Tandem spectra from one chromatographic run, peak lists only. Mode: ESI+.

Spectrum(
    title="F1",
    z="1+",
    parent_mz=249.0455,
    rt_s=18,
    msms=[(249.0456, 52), (189.0241, 35), (177.0241, 25), (173.0293, 39), (171.0140, 26), (159.0139, 31), (155.0190, 43), (147.0137, 100), (143.0188, 33), (129.0032, 51)]
)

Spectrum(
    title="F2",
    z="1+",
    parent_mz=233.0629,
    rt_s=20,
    msms=[(233.0635, 100), (216.0866, 7), (168.1026, 6), (130.0863, 12), (128.0710, 6), (92.0049, 7), (87.0442, 6), (84.9597, 7), (84.0808, 13), (72.0813, 7)]
)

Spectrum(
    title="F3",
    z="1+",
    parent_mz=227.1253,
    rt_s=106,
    msms=[(227.1252, 100), (203.9384, 12), (90.9764, 6), (86.9327, 6), (52.9159, 5)]
)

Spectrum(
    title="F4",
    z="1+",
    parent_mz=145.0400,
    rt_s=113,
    msms=[(122.0192, 100), (121.9659, 4), (97.0076, 11), (84.9596, 17)]
)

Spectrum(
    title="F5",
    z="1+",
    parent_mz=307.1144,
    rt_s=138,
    msms=[(307.1160, 100), (88.4304, 6), (75.8302, 8), (69.8600, 6), (64.8174, 5), (62.7969, 8), (55.9847, 6), (55.8178, 5)]
)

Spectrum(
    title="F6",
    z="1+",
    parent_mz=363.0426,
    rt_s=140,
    msms=[(363.0438, 47), (354.0620, 7), (353.0592, 100), (335.0471, 42), (317.0347, 7), (226.0506, 9), (208.0397, 31), (173.9981, 5), (84.9597, 7)]
)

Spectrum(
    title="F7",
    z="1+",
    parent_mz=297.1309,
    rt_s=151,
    msms=[(297.1308, 100), (232.9284, 29), (130.0905, 14), (77.0062, 16), (67.9999, 14)]
)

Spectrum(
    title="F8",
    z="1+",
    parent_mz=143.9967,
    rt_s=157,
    msms=[(134.0124, 4), (122.0191, 60), (121.9662, 3), (120.9808, 9), (120.0236, 30), (102.9702, 23), (97.0076, 13), (84.9598, 100)]
)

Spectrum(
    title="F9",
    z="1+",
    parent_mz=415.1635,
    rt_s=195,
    msms=[(415.1638, 26), (263.0798, 56), (246.0718, 5), (245.0695, 100), (227.0588, 32)]
)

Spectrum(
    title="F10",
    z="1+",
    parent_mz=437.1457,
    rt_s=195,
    msms=[(437.1461, 9), (276.0442, 6), (269.1380, 5), (267.0511, 100), (249.0412, 30), (211.0942, 22), (111.9501, 6), (84.0924, 5)]
)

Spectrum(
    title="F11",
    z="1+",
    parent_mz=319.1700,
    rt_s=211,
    msms=[(301.1538, 9), (273.1591, 27), (211.2539, 5), (199.2279, 5), (194.0813, 54), (166.0862, 100), (148.0754, 95)]
)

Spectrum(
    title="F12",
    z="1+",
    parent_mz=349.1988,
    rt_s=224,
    msms=[(349.1986, 100), (300.3028, 3), (219.9631, 3), (50.9452, 2)]
)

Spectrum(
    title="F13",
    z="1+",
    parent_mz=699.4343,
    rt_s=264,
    msms=[(546.8231, 3), (388.2062, 4), (387.2047, 43), (370.1991, 12), (369.1949, 100), (351.1845, 17), (287.1191, 4), (269.1051, 21), (247.0853, 3), (229.0744, 11)]
)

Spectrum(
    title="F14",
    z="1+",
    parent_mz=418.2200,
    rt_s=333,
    msms=[(121.0920, 18), (120.0888, 70), (119.0854, 100)]
)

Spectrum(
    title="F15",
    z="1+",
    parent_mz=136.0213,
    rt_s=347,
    msms=[(136.0213, 100), (119.0848, 4), (109.0757, 5), (107.0855, 11), (95.0852, 3), (93.0698, 6), (91.0543, 6), (79.0542, 5)]
)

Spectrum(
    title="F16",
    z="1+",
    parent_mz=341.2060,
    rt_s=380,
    msms=[(341.2063, 100), (323.1954, 24), (206.2443, 3), (127.9952, 2), (62.9821, 17)]
)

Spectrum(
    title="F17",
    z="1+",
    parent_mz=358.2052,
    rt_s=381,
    msms=[(353.2003, 22), (336.1921, 6), (335.1890, 100), (318.1842, 6), (317.1778, 49), (238.8144, 4), (181.8849, 3), (120.8556, 3)]
)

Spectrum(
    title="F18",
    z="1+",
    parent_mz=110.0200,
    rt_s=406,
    msms=[(96.0092, 10), (90.9478, 4), (87.0040, 100), (81.0699, 3), (77.9990, 3), (72.9373, 4), (69.0450, 3), (67.0545, 7)]
)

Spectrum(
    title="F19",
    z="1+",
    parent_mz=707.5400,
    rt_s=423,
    msms=[(185.0768, 14), (184.0733, 100), (124.9999, 4), (86.0965, 11), (60.0811, 2)]
)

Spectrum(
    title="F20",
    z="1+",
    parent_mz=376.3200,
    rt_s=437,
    msms=[(376.3183, 100), (335.1648, 52), (217.0863, 7), (121.0447, 6), (57.9296, 5)]
)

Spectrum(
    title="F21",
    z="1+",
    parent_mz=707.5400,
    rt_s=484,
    msms=[(185.0764, 11), (184.0732, 100), (124.9998, 5), (86.0964, 12), (60.0811, 3)]
)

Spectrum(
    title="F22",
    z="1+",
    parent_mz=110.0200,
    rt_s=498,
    msms=[(97.0095, 6), (96.0092, 12), (93.0448, 4), (90.9477, 3), (88.0044, 6), (87.0041, 100), (83.0603, 3), (77.9989, 7), (72.9373, 5), (69.0450, 8)]
)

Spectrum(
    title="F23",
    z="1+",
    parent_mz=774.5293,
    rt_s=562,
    msms=[(185.0773, 17), (184.0732, 100), (125.0000, 5), (86.0964, 12), (60.0812, 3)]
)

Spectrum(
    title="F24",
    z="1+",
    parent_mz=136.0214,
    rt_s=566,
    msms=[(136.0215, 100), (109.0763, 4)]
)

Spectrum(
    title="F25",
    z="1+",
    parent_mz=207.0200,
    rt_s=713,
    msms=[(184.0015, 12), (165.9909, 8), (165.1135, 7), (156.9905, 4), (148.0868, 4), (133.9746, 38), (124.0868, 5), (116.9722, 5), (115.9640, 100), (83.0605, 2)]
)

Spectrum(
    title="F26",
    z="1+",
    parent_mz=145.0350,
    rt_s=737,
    msms=[(126.9556, 3), (122.0191, 100), (121.9660, 28), (104.0087, 3), (102.9702, 3), (97.0074, 10), (84.9597, 14), (62.9294, 4)]
)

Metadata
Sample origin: Homo sapiens
MS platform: Q Exactive
Sample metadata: method: C18 reverse phase, positive mode, Q Exactive; time: visit 1; material: stool; treatment: baseline (normal sleep); extract: ethanol-water (9:1)
Title: ONR Primary - Stool
